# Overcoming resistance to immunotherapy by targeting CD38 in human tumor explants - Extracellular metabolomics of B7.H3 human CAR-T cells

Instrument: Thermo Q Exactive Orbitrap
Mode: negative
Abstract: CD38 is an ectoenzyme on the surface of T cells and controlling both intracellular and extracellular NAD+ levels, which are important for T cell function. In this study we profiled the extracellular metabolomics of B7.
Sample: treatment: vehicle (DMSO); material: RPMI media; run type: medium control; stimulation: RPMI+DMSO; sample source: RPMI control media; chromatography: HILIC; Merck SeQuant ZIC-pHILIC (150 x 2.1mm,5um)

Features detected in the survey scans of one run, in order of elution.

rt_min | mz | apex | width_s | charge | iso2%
9.15 | 281.087 | 4.4e5 | 9 | - | -
9.15 | 407.083 | 4.0e5 | 22 | - | -
9.15 | 117.056 | 3.9e5 | 10 | - | -
9.15 | 196.061 | 3.7e5 | 19 | - | -
9.17 | 265.056 | 1.9e6 | 14 | - | -
9.17 | 205.052 | 1.3e6 | 23 | - | -
9.17 | 317.024 | 9.2e5 | 11 | - | -
9.17 | 153.017 | 7.6e5 | 10 | - | -
9.17 | 221.012 | 6.3e5 | 14 | - | -
9.17 | 221.066 | 4.5e5 | 10 | - | -
9.17 | 431.066 | 4.2e5 | 10 | - | -
9.17 | 152.071 | 3.4e5 | 11 | - | -
9.17 | 291.071 | 3.1e5 | 7 | - | -
9.17 | 173.045 | 3.0e5 | 19 | - | -
9.17 | 151.061 | 2.7e5 | 22 | - | -
9.18 | 385.116 | 1.0e6 | 14 | - | -
9.18 | 127.040 | 8.2e5 | 18 | - | -
9.18 | 166.051 | 5.3e5 | 19 | - | -
9.18 | 156.066 | 4.9e5 | 25 | - | -
9.18 | 203.056 | 4.7e5 | 9 | - | -
9.18 | 207.051 | 4.6e5 | 14 | - | -
9.18 | 167.035 | 4.1e5 | 23 | - | -
9.18 | 223.046 | 3.8e5 | 16 | - | -
9.18 | 198.077 | 3.4e5 | 22 | - | -
9.20 | 546.171 | 1.6e6 | 9 | - | -
9.20 | 115.040 | 1.5e6 | 31 | - | -
9.20 | 381.085 | 6.8e5 | 17 | - | -
9.20 | 145.050 | 6.4e5 | 18 | - | -
9.20 | 391.069 | 4.6e5 | 10 | - | -
9.20 | 248.077 | 4.3e5 | 9 | - | -
9.20 | 423.094 | 3.8e5 | 11 | - | -
9.20 | 394.079 | 3.5e5 | 11 | - | -
9.20 | 91.040 | 3.1e5 | 10 | - | -
9.20 | 553.160 | 3.1e5 | 6 | - | -
9.22 | 554.158 | 2.6e6 | 8 | - | -
9.22 | 97.029 | 2.2e6 | 23 | - | -
9.22 | 141.019 | 1.4e6 | 26 | - | -
9.22 | 155.994 | 1.3e6 | 9 | - | -
9.22 | 445.082 | 1.3e6 | 9 | - | -
9.22 | 395.099 | 1.1e6 | 10 | - | -
